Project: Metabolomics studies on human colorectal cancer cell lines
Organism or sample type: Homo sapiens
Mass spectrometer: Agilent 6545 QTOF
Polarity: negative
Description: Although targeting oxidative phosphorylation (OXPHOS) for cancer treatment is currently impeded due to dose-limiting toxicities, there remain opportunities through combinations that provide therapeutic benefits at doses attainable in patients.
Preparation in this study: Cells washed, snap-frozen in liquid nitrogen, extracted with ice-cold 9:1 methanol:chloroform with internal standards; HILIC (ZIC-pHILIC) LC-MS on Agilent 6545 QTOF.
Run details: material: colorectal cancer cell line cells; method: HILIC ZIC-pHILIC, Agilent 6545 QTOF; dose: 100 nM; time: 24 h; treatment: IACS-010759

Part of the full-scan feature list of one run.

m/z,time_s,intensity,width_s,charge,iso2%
339.326,202,4.3e3,30,-,-
632.627,202,3.9e3,30,-,-
674.485,202,3.7e3,36,-,-
902.639,202,3.4e3,46,-,-
370.276,202,3.1e3,37,-,-
697.484,202,2.8e3,24,-,-
328.254,202,2.3e3,10,-,-
724.521,203,1.1e4,42,-,-
892.576,203,1.0e4,33,-,-
303.232,203,9.9e3,28,-,-
282.251,203,6.4e3,30,-,-
800.555,203,5.7e3,34,-,-
305.248,203,5.1e3,20,-,-
739.517,203,3.8e3,7,-,-
713.510,203,3.6e3,3,-,-
112.999,203,2.9e3,14,-,-
370.279,203,2.7e3,5,-,-
891.677,203,2.7e3,39,-,-
269.247,203,2.4e3,9,-,-
732.549,203,2.4e3,6,-,-
554.513,203,2.4e3,13,-,-
732.490,203,2.3e3,6,-,-
717.522,204,8.9e3,41,-,-
770.565,204,8.3e3,42,-,-
852.573,204,7.7e3,34,-,-
756.580,204,5.4e3,42,-,-
858.614,204,4.8e3,38,-,-
309.278,204,4.7e3,29,-,-
253.235,204,3.8e3,32,-,-
340.202,204,3.7e3,49,-,-
687.519,204,2.4e3,16,-,-
626.544,204,2.4e3,16,-,-
771.602,204,2.3e3,5,-,-
736.516,204,6.5e3,41,-,-
833.603,204,6.2e3,19,-,-
826.557,204,5.7e3,32,-,-
522.486,204,5.0e3,26,-,-
712.517,204,4.3e3,14,-,-
279.232,204,4.1e3,38,-,-
829.576,204,3.7e3,42,-,-
676.655,204,3.5e3,30,-,-
824.562,204,3.5e3,29,-,-
144.992,204,3.2e3,24,-,-
784.609,204,2.7e3,11,-,-
900.626,204,2.5e3,7,-,-
635.643,204,2.4e3,20,-,-
688.522,204,2.3e3,18,-,-
340.225,204,2.2e3,13,-,-
876.623,205,9.8e3,47,-,-
752.550,205,8.8e3,44,-,-
599.500,205,8.6e3,53,-,-
666.637,205,7.0e3,28,1,-
827.677,205,6.9e3,30,1,-
621.599,205,6.9e3,27,-,-
781.569,205,4.7e3,50,-,-
754.565,205,4.7e3,41,-,-
860.629,205,4.6e3,28,-,-
758.569,205,4.6e3,26,-,-
812.659,205,4.1e3,34,-,-
466.330,205,3.6e3,6,-,-
782.642,205,3.2e3,41,-,-
638.605,205,2.8e3,20,-,-
636.620,205,2.8e3,16,-,-
660.625,205,2.7e3,24,-,-
508.497,205,2.5e3,13,-,-
437.257,205,2.3e3,11,-,-
811.676,205,2.3e3,15,-,-
718.561,205,2.2e3,7,-,-
798.641,206,7.0e3,37,-,-
824.657,206,6.7e3,28,-,-
315.136,206,6.5e3,20,-,-
265.167,206,6.4e3,35,-,-
856.600,206,5.6e3,34,-,-
662.640,206,4.7e3,26,1,-
328.234,206,4.1e3,35,-,-
718.524,206,3.3e3,45,-,-
555.270,206,3.3e3,30,-,-
725.521,206,6.5e3,36,-,-
672.490,206,4.3e3,45,-,-
61.010,206,4.2e3,37,-,-
298.154,206,3.5e3,22,-,-
247.460,206,3.1e3,6,-,-
877.675,206,2.8e3,44,-,-
731.546,206,2.6e3,9,-,-
784.624,206,2.5e3,6,-,-
305.268,206,2.2e3,13,-,-
873.641,207,9.5e3,47,-,-
674.631,207,5.7e3,33,-,-
635.614,207,4.3e3,26,-,-
851.588,207,3.7e3,14,-,-
285.240,207,3.5e3,25,-,-
315.156,207,3.1e3,14,-,-
809.598,207,2.8e3,17,-,-
304.235,207,2.7e3,12,-,-
327.182,207,2.6e3,18,-,-
157.123,207,2.3e3,5,-,-
309.299,207,2.3e3,7,-,-
826.674,208,1.1e4,37,-,-
256.235,208,7.1e3,29,-,-
711.623,208,4.8e3,53,1,-
800.652,208,3.7e3,32,-,-
799.645,208,3.7e3,37,-,-
672.610,208,3.2e3,28,-,-
309.240,208,3.0e3,8,-,-
266.151,208,2.8e3,20,-,-
698.552,208,1.1e4,32,1,-
284.267,208,1.0e4,32,-,-
807.567,208,9.6e3,6,-,-
327.231,208,9.0e3,32,-,-
876.671,208,6.0e3,43,-,-
327.252,208,5.6e3,34,-,-
358.240,208,2.3e3,17,-,-
623.152,209,1.1e4,34,-,-
309.220,209,6.0e3,18,-,-
284.287,209,5.4e3,33,-,-
131.007,209,5.1e3,80,-,-
419.253,209,4.2e3,39,-,-
824.537,209,2.8e3,5,-,-
194.988,210,1.1e4,81,-,-
732.548,210,2.7e3,8,-,-
709.606,210,2.6e3,27,-,-
590.622,210,2.4e3,24,-,-
429.354,210,4.5e3,37,-,-
324.152,210,4.5e3,22,-,-
311.294,210,3.9e3,30,-,-
301.236,210,2.5e3,23,-,-
267.159,211,9.4e3,44,1,-
624.153,211,6.0e3,43,-,-
737.520,211,3.2e3,41,-,-
279.252,211,2.5e3,16,-,-
297.171,212,7.9e3,46,-,-
388.154,212,2.5e3,32,-,-
178.099,212,2.5e3,13,-,-
279.179,212,6.7e3,18,-,-
207.138,212,5.6e3,16,-,-
474.308,212,5.4e3,8,-,-
770.599,212,3.9e3,22,1,-
303.253,212,3.8e3,15,-,-
534.559,212,3.7e3,33,-,-
256.254,212,3.6e3,38,-,-
315.214,212,2.3e3,4,-,-
562.589,212,2.2e3,9,-,-
235.188,213,4.4e3,19,-,-
207.156,213,3.1e3,10,-,-
193.086,213,3.0e3,5,-,-
780.565,214,8.6e3,44,-,-
277.144,214,7.6e3,18,-,-
241.216,214,2.8e3,18,-,-
731.538,214,2.5e3,11,-,-
829.688,214,2.2e3,17,-,-
323.170,214,1.0e4,24,1,-
295.177,214,8.7e3,18,-,-
235.169,214,8.3e3,21,-,-
875.671,214,8.2e3,56,-,-
227.201,214,5.0e3,22,-,-
808.594,214,4.7e3,6,-,-
301.215,214,4.0e3,36,-,-
313.223,214,3.6e3,14,-,-
271.226,214,2.5e3,20,-,-
227.219,214,2.4e3,10,-,-
859.631,214,2.4e3,11,-,-
735.526,215,5.1e3,57,-,-
444.995,215,4.7e3,5,-,-
882.514,215,4.5e3,14,-,-
305.247,215,4.2e3,19,-,-
361.258,215,4.1e3,45,-,-
655.448,215,3.5e3,11,-,-
277.164,215,3.4e3,16,-,-
617.471,215,3.2e3,51,-,-
296.157,215,3.2e3,13,-,-
307.159,215,2.3e3,5,-,-
874.654,216,1.1e4,34,-,-
236.105,216,1.0e4,19,-,-
313.200,216,6.9e3,22,-,-
772.568,216,6.2e3,29,-,-
267.179,216,4.9e3,44,-,-
199.170,216,4.8e3,18,-,-
60.994,216,4.7e3,35,-,-
251.165,216,3.3e3,11,-,-
341.229,216,2.3e3,15,-,-
901.573,216,2.3e3,17,-,-
199.187,216,2.3e3,12,-,-
121.029,216,2.3e3,5,-,-
271.138,216,7.5e3,15,-,-
225.149,216,3.1e3,41,-,-
291.159,216,2.9e3,68,-,-
632.594,216,2.5e3,3,-,-
258.151,216,2.4e3,5,-,-
732.553,216,2.4e3,16,-,-
220.146,217,7.0e3,17,-,-
269.159,217,4.1e3,7,-,-
220.163,217,3.1e3,9,-,-
273.131,217,2.5e3,3,-,-
387.235,217,2.4e3,14,-,-
221.172,218,6.6e3,20,-,-
244.155,218,6.4e3,19,-,-
808.574,218,4.7e3,9,-,-
739.519,218,2.9e3,9,-,-
889.666,218,2.8e3,29,-,-
340.228,218,2.5e3,20,-,-
801.559,218,2.2e3,16,-,-
180.989,218,9.2e3,94,-,-
241.143,218,5.4e3,20,-,-
744.952,218,4.8e3,141,-,-
236.123,218,4.5e3,19,-,-
220.165,218,3.2e3,22,-,-
380.998,218,2.5e3,6,-,-
644.959,219,5.8e3,130,-,-
336.326,219,3.4e3,49,-,-
209.154,219,2.9e3,31,-,-
522.283,219,2.7e3,37,-,-
857.601,219,2.6e3,20,-,-
341.190,220,3.9e3,19,-,-
229.180,220,3.4e3,20,-,-
480.969,220,2.7e3,61,-,-
325.203,220,1.1e4,17,-,-
807.573,220,8.4e3,41,-,-
616.470,220,7.7e3,55,-,-
353.047,220,7.0e3,18,-,-
195.004,220,5.1e3,83,-,-
794.949,220,4.7e3,97,-,-
327.179,220,3.2e3,41,-,-
833.552,221,7.8e3,23,-,-
860.585,221,4.2e3,9,-,-
341.183,221,3.9e3,11,-,-
247.462,221,3.6e3,10,-,-
255.123,221,3.4e3,40,-,-
269.138,222,1.0e4,19,-,-
560.900,222,3.6e3,6,-,-
120.053,222,4.4e3,5,-,-
855.497,222,3.1e3,20,-,-
299.184,222,2.7e3,19,-,-
241.162,222,2.6e3,34,-,-
758.562,223,3.3e3,3,-,-
299.149,223,2.3e3,66,-,-
353.071,224,3.8e3,22,-,-
337.199,224,2.8e3,48,-,-
380.998,224,2.4e3,14,-,-
251.163,224,2.4e3,6,-,-
881.547,224,3.9e3,11,-,-
594.986,224,3.5e3,9,-,-
597.304,224,3.1e3,32,-,-
353.205,224,3.0e3,18,-,-
295.002,224,2.8e3,22,-,-
739.505,224,2.4e3,7,-,-
714.503,225,6.9e3,24,-,-
418.098,226,5.1e3,10,-,-
833.605,226,3.9e3,31,-,-
599.317,226,3.9e3,34,-,-
866.497,226,3.5e3,6,-,-
217.144,226,3.4e3,22,-,-
310.195,226,3.0e3,18,-,-
809.511,226,2.4e3,13,-,-
253.143,227,4.5e3,32,-,-
270.141,227,2.6e3,7,-,-
395.243,227,2.5e3,9,-,-
230.120,227,2.3e3,4,-,-
171.139,227,3.3e3,21,-,-
671.463,227,3.0e3,11,-,-
253.163,227,2.3e3,24,-,-
315.177,227,2.2e3,7,-,-
772.526,228,7.2e3,26,-,-
341.188,228,3.7e3,9,-,-
758.572,228,2.5e3,9,-,-
283.152,228,2.2e3,14,-,-
688.488,229,2.6e3,17,-,-
352.074,229,2.5e3,5,-,-
419.077,229,2.3e3,11,-,-
643.490,229,2.2e3,14,-,-
808.581,229,4.1e3,17,-,-
209.111,230,7.7e3,21,-,-
157.138,230,4.7e3,18,-,-
860.598,230,3.6e3,12,-,-
321.210,230,3.3e3,18,-,-
120.053,231,4.7e3,4,-,-
313.196,231,4.8e3,24,-,-
118.016,231,3.3e3,89,-,-
329.191,231,3.0e3,28,-,-
524.296,231,3.0e3,43,-,-
157.123,232,1.0e4,21,-,-
430.972,232,3.7e3,95,-,-
331.001,232,3.3e3,41,-,-
359.205,232,3.0e3,33,-,-
238.146,233,2.3e3,17,-,-
852.576,233,3.5e3,26,-,-
562.525,233,2.7e3,5,-,-
758.561,233,2.4e3,7,-,-
313.165,234,7.5e3,31,-,-
247.460,234,4.0e3,7,-,-
94.005,234,2.3e3,14,-,-
341.184,235,3.5e3,5,-,-
860.633,235,3.2e3,14,-,-
808.595,235,3.1e3,6,-,-
245.139,235,3.8e3,50,-,-
861.659,235,2.6e3,9,-,-
421.251,235,2.2e3,6,-,-
236.123,236,2.4e3,6,-,-
556.350,237,3.5e3,5,-,-
882.518,237,2.2e3,9,-,-
281.002,237,4.8e3,97,-,-
247.455,237,4.5e3,5,-,-
202.091,237,2.6e3,11,-,-
231.004,238,6.7e3,101,-,-
120.053,238,5.1e3,15,-,-
840.537,239,6.1e3,5,-,-
834.616,239,5.6e3,31,-,-
173.118,239,3.1e3,30,-,-
325.203,239,7.5e3,35,-,-
758.567,239,2.3e3,25,-,-
339.924,240,4.2e3,258,-,-
594.988,240,3.8e3,5,-,-
480.308,241,6.2e3,46,1,-
345.190,241,4.9e3,30,-,-
240.161,241,2.5e3,11,-,-
881.548,241,2.4e3,5,-,-
345.216,241,2.5e3,26,-,-
381.000,241,2.3e3,6,-,-
582.340,242,5.8e3,41,1,-
181.006,242,4.9e3,90,-,-
239.092,242,4.8e3,39,-,-
500.278,242,3.0e3,33,-,-
236.123,242,2.7e3,13,-,-
715.508,242,2.3e3,3,-,-
111.000,243,2.2e3,13,-,-
409.235,243,2.2e3,25,-,-
240.157,243,2.8e3,9,-,-
199.114,243,2.4e3,10,-,-
730.567,244,2.7e3,4,-,-
418.099,245,5.3e3,4,-,-
250.977,245,3.0e3,30,-,-
327.229,245,2.8e3,10,-,-
770.601,245,2.3e3,11,-,-
556.325,245,8.2e3,38,-,-
394.998,245,5.1e3,12,-,-
584.356,245,4.6e3,44,-,-
730.536,245,2.6e3,4,-,-
474.310,245,2.2e3,3,-,-
143.107,245,2.2e3,18,-,-
242.194,246,4.9e3,21,-,-
199.097,246,4.8e3,37,-,-
861.664,246,2.2e3,3,-,-
242.176,247,9.6e3,22,1,-
326.188,247,2.8e3,29,-,-
337.164,247,2.7e3,18,-,-
808.583,247,2.7e3,26,-,-
331.176,248,4.4e3,32,-,-
582.369,248,3.4e3,8,-,-
557.328,248,3.1e3,39,-,-
464.313,248,3.0e3,33,-,-
310.176,248,2.8e3,3,-,-
824.657,248,2.2e3,20,-,-
478.293,249,6.2e3,39,-,-
277.145,249,2.5e3,6,-,-
494.993,250,5.0e3,6,-,-
247.457,250,4.1e3,7,-,-
478.318,250,3.2e3,27,-,-
694.957,250,5.9e3,106,-,-
492.344,250,2.3e3,44,-,-
835.572,251,6.1e3,14,-,-
436.282,251,4.0e3,38,-,-
480.333,251,3.5e3,17,-,-
715.508,251,2.4e3,19,-,-
740.529,253,3.0e3,24,-,-
594.962,254,7.3e3,138,-,-
479.297,254,2.3e3,33,-,-
313.188,254,2.9e3,8,-,-
373.104,254,2.2e3,20,-,-
66.020,255,3.0e3,61,-,-
480.334,255,3.0e3,10,-,-
843.587,255,2.8e3,8,-,-
419.078,255,2.5e3,29,-,-
327.183,255,2.2e3,5,-,-
211.116,256,4.0e3,11,-,-
347.170,256,2.6e3,23,-,-
833.559,257,3.1e3,10,-,-
262.144,257,2.5e3,45,-,-
187.006,257,2.4e3,13,-,-
603.986,257,2.4e3,3,-,-
239.158,258,7.4e3,67,-,-
257.138,258,5.6e3,36,-,-
594.990,258,3.0e3,3,-,-
197.082,258,4.2e3,18,-,-
99.045,258,3.1e3,55,-,-
295.002,258,3.0e3,45,-,-
201.113,258,2.8e3,33,-,-
478.318,258,2.5e3,14,-,-
544.991,259,4.0e3,5,-,-
738.504,259,2.4e3,8,-,-
359.170,260,3.5e3,18,-,-
223.188,260,2.8e3,64,-,-
554.309,260,2.4e3,32,-,-
307.166,260,2.3e3,14,-,-
243.177,260,2.2e3,7,-,-
394.997,260,5.0e3,28,-,-
228.160,260,3.0e3,13,-,-
343.170,260,2.7e3,20,-,-
852.571,260,2.2e3,28,-,-
311.188,261,5.7e3,16,-,-
138.020,261,4.1e3,14,-,-
113.060,261,2.9e3,50,-,-
